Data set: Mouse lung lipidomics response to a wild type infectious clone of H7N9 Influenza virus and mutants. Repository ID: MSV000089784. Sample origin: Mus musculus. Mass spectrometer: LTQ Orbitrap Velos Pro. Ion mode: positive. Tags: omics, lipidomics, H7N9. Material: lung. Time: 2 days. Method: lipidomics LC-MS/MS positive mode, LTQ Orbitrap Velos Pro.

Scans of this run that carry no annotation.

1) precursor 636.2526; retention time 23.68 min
184.093	15
305.216	4
309.314	6
353.196	6
355.257	6
371.091	100
392.351	4
451.033	7
506.464	4
519.130	21
524.469	33
535.279	4
537.320	4
538.445	6
541.109	7
561.560	6
562.472	5
573.406	6
575.568	5
576.339	6
578.425	9
579.330	6
590.562	6
591.438	48
592.265	6
617.569	14
618.397	43
619.453	10

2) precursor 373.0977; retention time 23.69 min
266.998	3
267.998	3
268.996	21
270.976	4
283.048	5
283.263	5
285.009	25
286.010	15
287.006	100
301.059	5
357.067	76

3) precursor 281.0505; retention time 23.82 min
109.133	4
113.153	3
123.134	9
139.091	6
151.077	5
153.152	3
165.150	4
189.108	3
193.105	7
205.150	5
207.259	5
221.056	33
223.047	4
225.149	4
235.265	16
239.196	5
245.219	21
246.303	7
253.130	5
263.175	100
264.273	17

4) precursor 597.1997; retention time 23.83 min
219.124	100
219.984	3
372.235	4
375.056	3
403.312	4
515.265	4
521.372	5
523.592	3
533.374	5
534.337	10
537.267	6
538.366	4
539.409	5
541.129	6
551.487	7
552.415	7
561.502	4
578.674	10
579.470	19
580.391	25

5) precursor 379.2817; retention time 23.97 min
141.144	5
191.058	4
228.968	27
247.245	5
249.204	4
259.090	4
263.211	6
264.969	4
267.212	7
281.203	6
291.325	8
295.170	6
303.165	5
305.197	6
316.248	10
319.316	22
321.168	9
322.365	4
333.267	8
334.266	13
335.359	4
337.125	9
338.380	14
343.230	11
361.255	100
362.314	20
363.217	4
379.285	96

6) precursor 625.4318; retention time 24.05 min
171.067	7
195.087	11
196.991	9
219.148	100
295.168	17
296.068	11
339.253	17
341.392	7
369.198	23
370.190	9
425.376	9
431.101	8
439.460	9
440.496	45
495.239	7
544.599	9
549.381	7
561.748	13
562.633	8
564.348	9
565.379	18
567.418	21
579.483	10
580.407	38
581.203	9
595.610	7
607.560	73
608.485	30

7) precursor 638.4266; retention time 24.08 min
100.112	100
101.115	16
301.211	7
526.190	4
527.191	9
582.238	6
583.247	27

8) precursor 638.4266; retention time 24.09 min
283.229	6
311.197	8
373.100	13
374.136	10
383.187	5
447.297	5
453.408	5
454.515	11
498.314	5
501.427	5
509.597	6
539.154	6
558.427	8
563.345	6
575.463	6
576.444	19
579.458	17
580.313	6
581.456	15
582.311	29
583.362	100
584.383	5
593.501	14
594.478	40
597.368	5
620.807	8
621.494	48
622.482	7

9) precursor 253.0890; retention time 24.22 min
59.060	33
111.086	7
123.093	5
125.125	3
133.160	3
137.115	4
141.134	4
151.068	6
153.174	3
169.041	5
175.086	4
176.991	4
193.098	17
194.986	57
197.081	5
207.157	11
210.983	83
217.064	29
225.231	5
235.138	100
236.172	8

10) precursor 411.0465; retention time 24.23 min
217.018	100
312.362	4
327.078	8

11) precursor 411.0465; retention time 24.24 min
216.940	100
393.144	6

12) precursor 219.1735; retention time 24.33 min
93.118	4
109.139	12
125.117	5
133.101	6
137.046	4
141.168	5
145.070	32
149.116	22
159.034	21
161.121	14
175.159	19
176.160	11
177.198	28
178.018	100
191.172	4
201.143	81
202.100	35
203.172	14

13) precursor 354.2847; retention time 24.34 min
103.064	100
175.014	70
266.948	52
284.990	4
295.131	11
309.236	6
313.107	19
336.222	12
337.192	40

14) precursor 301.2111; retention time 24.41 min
129.131	5
152.081	3
175.194	5
191.054	9
193.144	6
199.059	4
203.136	5
212.228	4
214.205	4
223.095	4
227.219	9
231.118	4
237.235	5
238.221	8
240.178	100
241.221	15
242.234	10
243.161	5
256.131	18
259.117	5
265.237	4
266.197	7
268.213	4
273.213	9
283.231	56
284.226	24
285.164	4
299.102	5

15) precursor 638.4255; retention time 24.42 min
100.112	24
184.073	7
283.263	4
337.022	5
354.189	5
393.086	8
394.089	7
525.180	9
526.182	33
581.239	12
582.243	100

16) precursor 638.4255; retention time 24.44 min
453.501	3
557.513	4
575.574	10
580.444	3
581.366	16
582.298	100
583.285	10
593.444	24
620.423	12

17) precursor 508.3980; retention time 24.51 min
289.090	4
307.168	37
367.450	4
445.305	100
463.321	41
490.371	12

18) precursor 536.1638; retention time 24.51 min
147.065	7
149.045	75
167.055	14
221.084	14
223.063	9
225.043	9
239.094	6
281.051	84
299.061	100
326.965	10
341.017	10
344.976	37
359.028	13
415.036	19

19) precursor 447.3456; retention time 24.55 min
85.079	12
99.089	14
141.152	65
148.965	8
289.058	100
307.155	30
343.119	14
384.340	7
387.346	4
389.198	5
402.253	4
429.392	32
430.395	10
431.115	64

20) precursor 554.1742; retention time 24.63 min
155.048	3
314.111	4
327.200	6
335.256	3
359.131	4
381.858	5
392.337	4
395.164	6
424.500	3
438.476	3
439.405	3
449.328	6
455.366	4
463.490	6
472.277	4
473.468	19
491.328	61
494.342	7
496.350	9
507.589	5
508.440	20
509.464	100
510.522	9
518.347	5
519.423	4
535.539	16
536.369	36
537.408	51

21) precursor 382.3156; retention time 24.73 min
103.051	100
175.042	49
294.296	3
319.283	6
322.281	12
323.213	6
324.303	3
337.113	30
338.294	4
341.166	18
346.248	9
364.242	37
365.293	13

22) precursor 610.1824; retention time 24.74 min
149.045	16
167.055	4
221.084	29
239.095	12
266.998	5
281.051	15
285.009	30
299.061	19
344.976	4
355.069	100
400.984	13
415.036	9
418.995	6

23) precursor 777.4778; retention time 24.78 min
321.163	5
377.312	9
508.314	4
584.322	5
592.573	11
602.262	4
640.381	13
696.387	100
698.482	4
714.380	4
759.497	9

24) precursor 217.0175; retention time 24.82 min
99.125	3
109.109	7
113.105	3
115.079	7
119.095	4
125.105	7
127.103	4
129.061	7
149.071	4
155.061	65
157.143	75
158.115	17
161.180	14
173.032	85
175.213	11
175.993	63
199.127	100
200.071	15

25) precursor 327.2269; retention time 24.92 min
123.052	3
175.041	12
251.013	100
253.239	4
267.276	5
269.148	5
282.300	6
285.267	4
309.282	19
310.244	6

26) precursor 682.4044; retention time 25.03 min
353.187	31
525.217	7
581.280	50
637.341	100

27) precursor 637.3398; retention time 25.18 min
165.031	20
229.098	3
241.062	8
297.125	15
353.187	100
393.086	5
525.156	7
525.223	24
581.202	9
581.284	77
637.341	61

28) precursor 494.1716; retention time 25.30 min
293.129	5
304.181	3
307.223	10
364.261	9
377.015	3
389.406	4
406.349	4
409.323	4
413.235	5
420.274	3
421.273	7
431.306	35
434.191	6
436.337	7
445.173	6
448.167	10
449.271	100
450.336	4
458.414	6
475.363	12
476.301	50
477.353	10

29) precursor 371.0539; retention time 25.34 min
128.970	5
147.023	4
194.977	10
241.136	4
259.143	15
294.956	6
311.107	5
328.948	48
353.115	12
355.025	100

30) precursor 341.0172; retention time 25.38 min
172.957	32
186.958	44
197.080	10
200.970	23
209.069	10
215.036	19
224.963	15
226.931	9
229.114	21
235.150	12
239.054	12
241.078	11
243.102	16
253.091	10
257.108	9
267.207	13
281.215	41
285.196	24
295.238	19
296.207	16
298.250	13
299.209	33
305.190	8
306.089	10
322.355	31
323.296	67
324.931	100
325.996	45

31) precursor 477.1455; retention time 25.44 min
135.051	5
195.039	10
207.097	5
265.231	5
283.241	7
301.234	5
323.199	5
327.091	8
329.140	5
341.311	7
347.301	5
379.239	8
383.362	5
389.445	10
391.216	6
396.101	5
413.475	6
414.253	9
417.189	13
419.329	12
431.248	9
432.344	24
441.324	18
447.377	4
459.295	100
460.371	23
465.724	7
469.535	5

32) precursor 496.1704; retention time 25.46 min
104.072	4
184.044	13
355.297	6
407.180	3
415.270	3
425.271	15
433.331	15
435.279	4
436.268	3
438.342	4
451.391	26
477.413	5
478.347	100
479.405	15

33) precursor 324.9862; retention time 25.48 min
123.135	6
135.034	3
137.098	4
151.052	4
163.053	3
165.120	3
191.151	5
193.042	5
197.143	4
211.266	3
237.121	3
241.175	3
265.104	9
267.202	9
268.157	3
279.026	13
280.213	8
281.217	4
283.156	9
288.160	4
289.283	12
295.259	3
306.157	10
307.269	100
308.243	7

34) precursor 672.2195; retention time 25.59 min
237.034	25
281.099	6
297.085	4
355.129	17
371.122	4
386.999	3
574.503	5
576.329	3
577.165	24
595.087	11
609.091	100
611.609	3
637.182	6
653.633	4
654.415	8
655.355	5

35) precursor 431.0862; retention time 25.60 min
311.312	16
312.301	3
318.962	5
320.947	10
341.061	19
342.053	23
343.043	100
343.877	3
415.027	3

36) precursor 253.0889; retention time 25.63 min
97.120	5
123.100	4
137.064	7
147.123	3
151.140	5
165.050	3
169.112	6
175.016	6
177.110	3
179.132	5
193.092	18
195.006	39
197.162	10
207.169	10
208.159	5
210.991	45
211.931	4
217.142	29
225.212	6
235.126	100
236.226	5

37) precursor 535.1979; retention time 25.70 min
155.036	5
195.118	5
251.208	5
255.137	9
281.113	5
309.334	5
341.150	17
362.294	5
403.272	5
405.396	5
446.247	4
447.205	5
450.005	6
459.230	11
461.318	11
472.399	5
473.446	5
474.781	10
476.676	7
477.385	21
478.436	5
489.367	7
490.379	20
499.272	6
500.445	5
517.266	100
518.327	9
527.095	12

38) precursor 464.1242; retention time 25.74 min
99.057	3
113.051	3
123.035	6
157.056	3
235.074	3
310.153	3
334.236	7
383.097	3
401.332	5
403.419	6
404.471	6
406.385	3
407.225	3
408.107	7
419.259	49
420.210	3
445.330	19
446.292	50
447.104	100

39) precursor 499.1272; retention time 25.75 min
93.981	4
99.044	4
160.022	4
163.034	4
184.070	5
310.065	5
345.403	4
357.659	4
387.115	20
443.177	14
499.126	100

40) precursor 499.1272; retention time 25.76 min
122.979	6
151.088	5
193.961	5
233.252	6
255.247	8
268.984	6
279.095	6
311.135	6
325.332	9
366.213	6
369.332	14
383.388	12
397.336	6
399.385	6
400.283	12
417.127	13
418.250	10
425.322	9
435.367	18
436.449	46
438.990	28
441.197	22
443.211	76
453.407	24
454.244	58
457.192	7
481.414	100
482.429	35

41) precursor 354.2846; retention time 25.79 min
103.049	100
175.035	78
266.961	14
309.320	5
336.285	15
337.222	39

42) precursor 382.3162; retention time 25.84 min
103.045	100
175.083	51
319.333	3
322.252	6
323.366	4
326.307	4
337.137	26
346.400	3
364.271	25
365.341	16

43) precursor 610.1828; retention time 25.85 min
149.045	16
221.084	28
239.095	13
266.998	6
281.051	16
285.009	31
299.062	16
344.976	5
355.069	100
400.984	13
415.036	10
418.994	7

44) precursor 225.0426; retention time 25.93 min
97.085	3
109.143	6
111.050	3
113.114	5
121.081	6
123.075	8
127.116	5
137.164	4
141.040	4
151.052	7
167.154	4
169.166	6
183.048	22
189.087	14
193.197	5
197.223	15
207.142	100
208.184	12
209.021	94

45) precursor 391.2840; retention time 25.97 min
113.095	29
148.939	100
166.992	18
260.972	20
279.115	83
373.231	11

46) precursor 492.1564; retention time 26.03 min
141.033	9
297.261	3
338.415	12
429.312	6
432.290	4
445.872	3
447.282	100
473.417	6
474.393	32
475.352	5

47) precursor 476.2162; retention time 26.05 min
355.167	17
371.046	100
371.981	3
395.192	6
413.216	10
416.309	3
418.378	4
431.336	7
458.309	25
459.259	28

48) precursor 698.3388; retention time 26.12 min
184.073	8
329.095	9
368.822	3
409.066	6
541.156	41
597.218	100
653.281	76
679.021	3

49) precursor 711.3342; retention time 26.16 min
371.250	8
445.183	13
447.193	8
455.443	14
493.943	13
523.431	8
526.530	28
545.464	9
551.233	10
574.215	10
591.565	9
612.390	9
613.586	32
615.763	12
629.299	12
630.676	10
635.463	15
647.849	10
648.642	11
651.449	16
652.749	33
653.402	100
666.494	25
668.552	18
676.543	20
692.790	11
693.555	52
694.471	14

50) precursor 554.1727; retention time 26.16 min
100.112	7
199.132	91
311.294	100

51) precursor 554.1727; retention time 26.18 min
199.047	33
311.259	100
421.342	4
424.438	7
431.153	7
433.364	4
449.266	4
451.502	4
456.409	4
473.285	10
480.298	3
491.344	49
491.982	4
494.446	3
496.375	4
508.702	12
509.388	33
510.594	4
517.818	6
519.445	6
535.552	12
536.470	23
537.612	18
